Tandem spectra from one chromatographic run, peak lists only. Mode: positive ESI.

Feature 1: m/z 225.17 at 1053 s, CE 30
60.96 32.1 | 61.71 26.3 | 64.63 24.6 | 68.08 24.4 | 68.18 23.9 |
80.86 31.7 | 88.50 24.5 | 99.93 23.7 | 125.59 23.7 | 130.53 24.2 |
136.44 27.6 | 145.22 23.5 | 208.01 23.1 | 222.97 100.0

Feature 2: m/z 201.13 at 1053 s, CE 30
50.47 66.1 | 52.14 62.4 | 52.60 65.1 | 60.45 74.4 | 60.51 63.9 |
62.89 66.6 | 65.44 70.5 | 65.69 69.5 | 88.51 100.0 | 112.02 62.8 |
163.32 75.5 | 198.57 80.0

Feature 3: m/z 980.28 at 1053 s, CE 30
68.61 37.2 | 68.68 38.9 | 73.77 33.6 | 77.87 28.3 | 79.23 29.7 |
92.93 33.5 | 97.87 29.2 | 140.27 32.1 | 149.39 29.3 | 169.60 37.0 |
199.61 28.4 | 301.48 100.0 | 400.44 30.3

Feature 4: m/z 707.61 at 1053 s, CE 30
62.22 25.6 | 62.97 31.2 | 68.15 33.7 | 68.20 25.4 | 71.02 25.0 |
71.07 26.0 | 97.55 25.2 | 134.03 30.8 | 222.68 100.0 | 267.22 27.1 |
301.49 44.2 | 461.78 25.8 | 524.60 26.2 | 609.27 26.8

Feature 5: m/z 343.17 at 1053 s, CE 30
56.30 56.8 | 60.46 55.6 | 61.88 55.7 | 62.93 57.7 | 68.05 56.4 |
68.09 60.2 | 74.00 57.5 | 86.65 55.7 | 110.17 56.3 | 136.07 57.0 |
225.39 100.0 | 225.40 58.2 | 263.18 66.9 | 340.56 68.2

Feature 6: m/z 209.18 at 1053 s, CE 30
52.29 79.2 | 62.94 81.2 | 65.48 84.1 | 68.21 82.9 | 68.75 81.9 |
74.09 100.0 | 92.84 72.4 | 105.03 74.9 | 108.52 78.9 | 113.40 73.8 |
122.39 75.7 | 143.11 90.0 | 148.21 77.2 | 149.91 84.3

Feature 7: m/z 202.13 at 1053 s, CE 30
53.55 100.0 | 68.74 89.2 | 70.64 83.9 | 71.59 91.4 | 86.89 76.5 |
115.44 81.0 | 135.67 83.9 | 145.24 90.8 | 164.73 90.9 | 170.35 91.6 |
171.37 89.0

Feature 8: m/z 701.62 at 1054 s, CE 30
52.01 40.8 | 65.33 40.4 | 65.37 43.5 | 65.47 44.2 | 81.73 43.4 |
107.95 43.3 | 120.01 49.0 | 150.42 42.2 | 159.70 41.5 | 210.57 53.6 |
222.58 97.4 | 222.59 100.0 | 421.63 41.2 | 573.25 43.6

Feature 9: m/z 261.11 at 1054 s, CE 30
51.02 15.0 | 53.82 16.5 | 54.77 17.3 | 63.34 16.4 | 68.10 21.1 |
74.02 18.6 | 80.87 15.4 | 92.14 18.8 | 100.42 17.0 | 148.59 19.1 |
166.13 16.7 | 221.95 100.0 | 227.82 17.6

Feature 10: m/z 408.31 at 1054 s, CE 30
62.75 41.9 | 65.31 43.6 | 67.98 50.2 | 73.89 51.2 | 94.17 43.1 |
101.90 50.6 | 125.13 55.5 | 125.93 49.8 | 125.94 43.7 | 164.75 47.5 |
225.40 100.0 | 300.00 42.1 | 370.47 48.6 | 384.54 47.1

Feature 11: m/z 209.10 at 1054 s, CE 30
63.34 92.6 | 63.35 85.2 | 65.36 73.2 | 65.91 86.0 | 65.95 72.4 |
67.92 82.6 | 68.62 97.8 | 68.63 100.0 | 74.21 85.8 | 78.08 85.2 |
85.20 86.0 | 89.09 73.5 | 90.91 76.5 | 132.51 72.1

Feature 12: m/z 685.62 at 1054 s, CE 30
59.21 48.7 | 62.97 52.0 | 65.47 52.2 | 68.74 50.1 | 74.50 48.3 |
76.17 49.0 | 119.54 55.6 | 159.78 54.9 | 162.15 49.8 | 210.64 50.8 |
224.55 100.0 | 224.56 51.0 | 502.36 56.1 | 538.28 53.2

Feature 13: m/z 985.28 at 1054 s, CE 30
77.41 11.6 | 122.76 12.5 | 130.01 11.8 | 143.53 12.6 | 178.09 12.6 |
184.06 11.6 | 220.92 100.0 | 221.21 12.0 | 301.48 25.1 | 301.50 12.4 |
399.15 13.4 | 431.63 13.0 | 600.79 15.8 | 658.39 15.8

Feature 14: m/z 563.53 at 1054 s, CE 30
58.54 48.6 | 62.71 55.5 | 62.78 62.8 | 77.17 54.5 | 84.43 51.4 |
90.30 48.4 | 91.07 49.7 | 93.32 47.3 | 218.55 52.3 | 224.92 100.0 |
297.42 47.8 | 346.52 51.9 | 392.08 59.4 | 536.64 56.3

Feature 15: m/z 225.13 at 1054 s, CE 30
63.39 47.9 | 65.95 46.3 | 68.65 48.8 | 68.66 59.1 | 71.55 55.3 |
77.43 47.9 | 77.90 55.4 | 87.01 46.2 | 99.22 47.6 | 111.32 47.1 |
116.40 45.2 | 165.27 47.4 | 198.29 45.0 | 224.91 100.0

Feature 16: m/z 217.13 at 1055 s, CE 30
58.32 85.1 | 60.67 84.3 | 68.25 83.5 | 71.12 93.1 | 71.15 85.6 |
76.43 80.6 | 77.46 86.1 | 92.91 100.0 | 97.50 80.0 | 119.94 94.4 |
133.14 84.6 | 140.30 86.8 | 146.16 85.4 | 188.49 81.2

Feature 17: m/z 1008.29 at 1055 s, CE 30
71.09 25.8 | 84.62 22.6 | 88.65 23.1 | 97.75 21.8 | 112.76 21.6 |
126.20 24.0 | 194.06 21.7 | 301.48 100.0 | 496.56 23.5 | 511.00 22.4 |
612.96 23.4 | 651.70 23.4 | 688.82 28.0 | 776.14 23.1

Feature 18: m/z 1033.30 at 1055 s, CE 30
74.21 46.8 | 77.50 43.0 | 91.94 42.5 | 113.32 42.4 | 236.48 46.7 |
242.27 42.7 | 258.79 45.4 | 301.48 100.0 | 301.50 85.9 | 471.17 52.5 |
514.75 53.6 | 581.00 57.9 | 675.04 53.1 | 698.85 52.6

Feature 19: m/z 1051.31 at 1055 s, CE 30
87.87 27.4 | 88.51 28.8 | 102.20 28.7 | 114.61 26.2 | 118.10 25.7 |
137.73 28.7 | 180.14 27.3 | 224.28 100.0 | 379.49 26.9 | 403.18 26.0 |
562.33 29.3 | 757.18 26.0 | 903.86 28.3 | 917.78 29.3

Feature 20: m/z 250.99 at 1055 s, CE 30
55.39 33.8 | 56.62 40.1 | 63.51 35.7 | 65.99 39.8 | 68.97 35.7 |
70.48 37.5 | 74.61 40.9 | 96.13 37.3 | 101.91 46.8 | 111.28 38.1 |
134.54 34.2 | 187.43 39.4 | 217.27 41.8 | 224.26 100.0

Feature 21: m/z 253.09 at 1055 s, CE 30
62.84 42.2 | 62.92 46.0 | 62.94 40.9 | 62.96 42.9 | 63.44 35.6 |
68.05 39.5 | 68.09 35.0 | 68.21 35.8 | 71.10 38.1 | 77.37 44.5 |
82.21 36.8 | 148.00 37.3 | 184.23 42.2 | 223.92 100.0

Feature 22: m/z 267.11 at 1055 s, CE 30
62.77 69.8 | 65.35 67.2 | 68.00 78.0 | 68.07 80.1 | 77.28 67.8 |
77.36 81.2 | 80.84 79.2 | 88.29 68.9 | 97.17 73.4 | 100.55 69.0 |
102.47 76.1 | 225.59 71.7 | 225.60 100.0 | 244.16 70.8

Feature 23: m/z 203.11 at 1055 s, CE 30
62.93 72.9 | 62.93 71.2 | 62.98 100.0 | 68.17 91.5 | 68.17 97.7 |
68.21 71.8 | 71.11 89.9 | 74.14 70.8 | 82.56 74.1 | 88.53 76.0 |
96.25 82.2 | 125.09 86.2 | 147.08 79.2 | 182.28 73.5

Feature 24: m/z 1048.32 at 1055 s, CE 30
73.94 28.6 | 84.34 25.8 | 105.17 25.5 | 117.17 24.7 | 223.26 100.0 |
224.44 31.1 | 264.38 29.3 | 301.49 29.1 | 348.23 27.1 | 445.07 24.4 |
490.97 25.3 | 582.06 27.5 | 836.99 36.8 | 957.75 27.8

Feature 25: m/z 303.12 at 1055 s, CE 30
59.09 26.1 | 63.07 28.2 | 68.61 32.3 | 84.18 27.3 | 103.35 28.7 |
115.26 31.4 | 115.52 28.0 | 116.98 27.3 | 129.36 26.6 | 191.12 29.6 |
196.21 30.9 | 198.10 28.4 | 201.08 29.2 | 223.26 100.0

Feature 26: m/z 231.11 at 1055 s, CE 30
60.33 23.5 | 67.86 36.3 | 70.75 34.3 | 71.24 29.0 | 92.21 26.7 |
101.54 23.5 | 117.79 23.1 | 135.40 25.3 | 160.12 29.9 | 198.09 27.2 |
222.89 47.9 | 222.90 100.0

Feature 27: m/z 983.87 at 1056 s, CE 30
70.80 27.9 | 73.05 54.6 | 76.93 28.3 | 91.06 42.7 | 221.09 68.9 |
221.10 100.0 | 301.49 35.3 | 515.27 27.3 | 564.08 26.7 | 646.36 27.9 |
763.18 28.7 | 878.67 27.9 | 895.98 29.1 | 897.81 27.7

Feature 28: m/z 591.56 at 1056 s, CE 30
68.60 20.0 | 74.54 19.5 | 108.20 18.8 | 112.18 21.9 | 114.86 19.1 |
127.12 19.9 | 182.15 21.1 | 209.28 18.4 | 216.78 20.1 | 220.79 100.0 |
220.81 68.7 | 295.41 18.9 | 301.49 52.7 | 591.96 20.6

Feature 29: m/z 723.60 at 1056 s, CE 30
68.12 31.2 | 70.77 28.0 | 167.71 27.4 | 191.13 26.0 | 195.95 27.8 |
203.49 27.0 | 205.60 27.7 | 223.85 100.0 | 263.80 26.4 | 286.31 27.5 |
301.49 30.2 | 324.97 32.2 | 442.93 27.4 | 584.68 26.0

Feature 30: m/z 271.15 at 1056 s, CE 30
58.77 38.0 | 62.80 34.2 | 66.73 41.4 | 71.02 38.8 | 73.96 36.6 |
81.32 34.4 | 84.41 36.0 | 106.43 39.7 | 126.14 36.6 | 177.62 35.5 |
180.70 44.0 | 180.99 35.4 | 225.16 100.0

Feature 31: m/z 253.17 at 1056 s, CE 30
55.24 31.4 | 55.66 31.8 | 63.91 29.9 | 66.08 33.4 | 77.13 37.7 |
84.45 33.1 | 99.21 38.8 | 198.60 34.0 | 204.62 37.5 | 216.35 35.0 |
222.59 51.0 | 222.61 100.0 | 236.48 40.9 | 248.42 32.6

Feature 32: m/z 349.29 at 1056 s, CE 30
56.88 37.5 | 65.95 27.2 | 66.06 30.5 | 71.63 29.2 | 71.66 34.6 |
77.23 28.8 | 81.73 32.7 | 85.05 29.8 | 171.35 28.9 | 187.13 28.8 |
222.59 100.0 | 222.60 57.5 | 301.48 43.8 | 307.84 32.4

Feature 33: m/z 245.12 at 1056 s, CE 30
68.14 39.4 | 68.20 42.8 | 68.22 63.3 | 69.10 40.4 | 70.26 40.7 |
74.16 38.9 | 135.95 37.3 | 176.90 41.0 | 181.47 39.0 | 206.95 37.9 |
208.37 37.5 | 209.29 38.6 | 222.08 100.0 | 222.09 72.4

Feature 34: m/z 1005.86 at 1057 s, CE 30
70.97 37.0 | 73.48 39.3 | 81.73 34.5 | 89.91 33.0 | 138.05 34.7 |
154.92 36.5 | 224.82 100.0 | 237.11 37.2 | 338.45 34.1 | 360.28 41.5 |
628.36 39.3 | 809.49 37.7 | 893.12 37.3

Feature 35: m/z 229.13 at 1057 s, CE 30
56.51 19.1 | 63.70 17.9 | 68.26 18.0 | 77.38 19.9 | 80.80 19.8 |
144.97 20.1 | 146.76 19.8 | 152.06 21.7 | 161.32 17.6 | 169.34 17.1 |
186.45 17.8 | 204.77 20.8 | 207.93 21.4 | 221.93 100.0

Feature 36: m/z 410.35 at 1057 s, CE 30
61.01 17.7 | 63.44 17.5 | 74.69 17.4 | 98.14 17.9 | 102.10 20.6 |
102.37 17.1 | 112.87 17.3 | 173.16 20.1 | 202.19 18.5 | 205.81 19.2 |
221.91 25.0 | 221.92 100.0 | 294.99 19.4 | 301.49 33.5

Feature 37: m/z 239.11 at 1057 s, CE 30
60.49 49.0 | 65.44 46.6 | 68.11 47.1 | 68.13 55.9 | 68.13 47.8 |
70.91 48.6 | 74.01 45.2 | 89.50 46.6 | 98.34 45.8 | 102.31 52.1 |
119.88 44.6 | 151.67 44.6 | 222.37 48.0 | 225.33 100.0

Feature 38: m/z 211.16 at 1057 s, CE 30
58.07 88.7 | 62.93 93.7 | 65.33 91.8 | 65.39 90.0 | 65.43 100.0 |
67.42 88.0 | 68.15 88.5 | 89.93 97.0 | 92.66 97.2 | 98.51 95.6 |
105.72 98.0 | 106.91 87.4 | 137.80 96.7 | 164.55 93.5

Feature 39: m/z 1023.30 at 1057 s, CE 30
77.92 30.7 | 119.51 26.7 | 145.42 27.1 | 150.58 32.3 | 161.11 28.1 |
168.99 26.4 | 171.10 26.0 | 183.14 30.5 | 219.86 27.0 | 258.85 30.3 |
301.48 100.0 | 408.16 26.0 | 783.93 26.3 | 1004.48 30.0

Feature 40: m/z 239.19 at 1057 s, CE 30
63.04 98.1 | 65.53 85.4 | 68.13 100.0 | 68.28 92.5 | 71.59 89.0 |
77.29 88.5 | 79.19 97.0 | 107.96 89.3 | 133.78 83.1 | 138.70 90.3 |
142.55 95.5 | 177.45 88.1 | 179.18 89.5 | 186.09 92.6

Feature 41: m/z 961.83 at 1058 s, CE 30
70.94 34.8 | 92.63 31.0 | 177.72 29.0 | 229.99 29.9 | 259.92 29.3 |
279.30 38.0 | 280.48 29.0 | 301.49 100.0 | 364.62 30.6 | 395.69 32.6 |
539.51 33.0 | 549.17 28.7 | 609.32 31.0

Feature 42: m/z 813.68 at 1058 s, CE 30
93.40 30.1 | 117.07 31.2 | 132.41 29.6 | 136.99 31.8 | 144.95 37.9 |
178.25 32.1 | 191.91 29.9 | 210.11 30.8 | 295.08 33.5 | 301.48 100.0 |
301.50 64.9 | 360.06 31.5 | 506.82 42.5 | 730.12 33.9

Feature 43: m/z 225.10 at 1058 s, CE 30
58.26 21.7 | 68.13 30.3 | 68.15 28.6 | 68.22 21.6 | 68.85 24.3 |
85.78 22.3 | 88.58 23.9 | 92.92 22.1 | 94.50 26.3 | 111.07 25.1 |
144.89 25.4 | 207.60 24.2 | 222.38 40.3 | 222.40 100.0

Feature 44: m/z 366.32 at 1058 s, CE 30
63.01 21.2 | 68.26 20.3 | 68.26 20.5 | 71.13 20.3 | 77.40 20.7 |
91.46 21.0 | 92.95 21.2 | 106.15 20.2 | 115.26 21.2 | 221.68 100.0 |
301.48 20.8 | 301.50 26.2 | 324.06 22.3 | 339.18 22.1

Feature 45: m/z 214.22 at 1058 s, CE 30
52.03 66.6 | 65.40 66.3 | 65.40 74.9 | 65.41 77.7 | 65.42 100.0 |
68.12 84.2 | 68.12 89.6 | 70.98 76.5 | 74.04 82.7 | 84.14 70.2 |
84.48 80.6 | 88.41 64.2 | 93.03 65.0 | 93.25 66.2

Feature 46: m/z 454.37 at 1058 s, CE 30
52.96 19.0 | 57.63 17.8 | 63.50 22.1 | 66.00 20.9 | 66.03 20.6 |
66.03 20.4 | 68.76 20.0 | 93.51 19.6 | 99.23 19.2 | 108.53 17.9 |
127.39 19.2 | 221.54 100.0 | 301.49 31.0 | 318.51 18.8

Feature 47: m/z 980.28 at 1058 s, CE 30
68.30 44.1 | 73.05 58.4 | 77.53 43.1 | 81.03 44.5 | 115.26 47.8 |
115.85 49.5 | 154.29 43.8 | 177.42 43.9 | 301.48 100.0 | 301.50 69.8 |
543.65 50.5 | 728.99 53.4 | 741.33 47.1 | 772.69 44.4

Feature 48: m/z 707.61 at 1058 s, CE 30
65.60 26.7 | 65.70 26.0 | 74.20 24.2 | 74.23 25.1 | 82.65 23.2 |
96.45 23.4 | 104.46 24.6 | 162.82 24.1 | 197.81 25.5 | 222.97 100.0 |
230.87 28.1 | 301.49 25.1 | 520.16 24.7 | 532.10 23.4

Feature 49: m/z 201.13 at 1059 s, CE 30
56.67 73.3 | 58.76 70.0 | 60.33 72.3 | 61.04 66.3 | 63.50 76.4 |
65.13 71.5 | 65.67 68.0 | 66.11 77.6 | 68.77 100.0 | 71.64 65.2 |
74.82 71.0 | 114.34 80.8 | 142.81 75.4 | 184.37 70.5

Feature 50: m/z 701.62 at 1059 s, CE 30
65.59 35.7 | 66.12 36.5 | 72.55 34.3 | 77.38 35.9 | 80.89 36.5 |
88.46 35.3 | 88.55 36.6 | 120.05 34.7 | 183.17 35.4 | 222.68 100.0 |
225.51 34.5 | 301.49 49.1 | 308.48 47.5 | 415.60 37.1

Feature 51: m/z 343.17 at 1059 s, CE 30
62.90 42.4 | 64.47 43.3 | 65.36 47.7 | 65.49 48.2 | 66.05 45.1 |
68.16 47.5 | 84.54 47.6 | 101.64 43.5 | 128.73 46.1 | 213.49 43.5 |
215.77 50.6 | 225.40 100.0 | 281.54 47.5 | 343.19 42.6

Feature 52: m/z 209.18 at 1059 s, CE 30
60.51 84.7 | 62.87 81.7 | 67.55 85.7 | 68.11 92.2 | 72.73 80.6 |
75.22 88.2 | 78.69 94.0 | 81.68 90.4 | 86.44 100.0 | 95.76 93.2 |
97.43 93.5 | 100.64 84.2 | 137.37 94.7 | 178.83 83.9

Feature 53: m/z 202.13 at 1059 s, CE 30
50.72 82.1 | 68.81 86.9 | 71.44 91.2 | 98.60 82.3 | 100.73 93.1 |
104.97 86.4 | 105.67 80.3 | 120.40 95.2 | 126.93 100.0 | 149.99 88.8 |
200.59 94.3

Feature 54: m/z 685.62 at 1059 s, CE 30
65.53 22.5 | 67.37 22.2 | 68.23 26.3 | 71.08 23.0 | 79.36 23.0 |
84.55 22.9 | 159.52 22.2 | 168.20 22.8 | 222.59 100.0 | 248.52 25.1 |
261.74 25.0 | 301.49 38.8 | 489.37 23.2 | 671.21 25.3

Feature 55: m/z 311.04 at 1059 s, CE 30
62.76 43.8 | 62.78 38.5 | 65.30 40.8 | 65.30 41.2 | 67.98 47.5 |
67.99 41.7 | 73.77 53.2 | 73.93 43.5 | 77.15 40.2 | 92.54 37.8 |
192.17 39.8 | 219.77 38.4 | 224.98 100.0 | 258.25 39.9

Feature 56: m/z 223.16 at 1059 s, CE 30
52.37 75.4 | 62.93 79.7 | 63.30 89.2 | 63.39 100.0 | 68.64 73.1 |
68.64 70.0 | 77.91 84.3 | 84.34 67.9 | 84.77 85.4 | 93.96 81.3 |
99.81 95.0 | 112.26 74.1

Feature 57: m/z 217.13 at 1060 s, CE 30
60.65 93.0 | 65.41 86.8 | 65.58 91.9 | 68.10 87.0 | 68.25 87.7 |
70.74 100.0 | 70.97 90.4 | 71.09 87.9 | 74.00 94.7 | 80.45 91.4 |
106.16 91.7 | 114.85 88.7 | 131.89 86.4 | 147.20 90.0

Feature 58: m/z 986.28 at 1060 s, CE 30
103.24 26.2 | 103.61 26.3 | 191.96 31.5 | 197.42 29.9 | 225.40 26.5 |
229.42 29.4 | 301.49 100.0 | 322.97 27.3 | 335.83 26.3 | 510.19 33.0 |
572.12 28.2 | 579.87 28.9 | 619.34 26.5 | 766.03 29.4

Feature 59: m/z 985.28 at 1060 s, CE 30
70.90 56.8 | 70.92 66.8 | 73.77 56.0 | 73.98 61.1 | 79.81 56.4 |
95.17 66.0 | 117.85 53.5 | 128.50 70.0 | 173.60 57.1 | 224.55 100.0 |
255.38 54.2 | 297.59 55.7 | 528.52 54.7 | 638.63 68.8

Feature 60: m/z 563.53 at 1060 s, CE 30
58.86 16.0 | 61.03 19.3 | 63.53 25.8 | 63.56 16.6 | 66.08 18.7 |
68.84 18.4 | 70.41 16.6 | 71.76 18.4 | 78.15 18.5 | 88.84 16.7 |
220.82 16.2 | 220.90 100.0 | 220.92 27.0 | 301.48 32.4

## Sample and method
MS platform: Thermo Q Exactive HF-X Orbitrap
Run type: pooled QC
Method: reversed phase C30, polarity switching
Run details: material: Blood (plasma); chromatography: Reversed phase; Thermo Accucore C30 (150 x 2.1 mm, 2.6 µm); sec fraction: QC Pool; sample source: Plasma VLDL Fraction
Project: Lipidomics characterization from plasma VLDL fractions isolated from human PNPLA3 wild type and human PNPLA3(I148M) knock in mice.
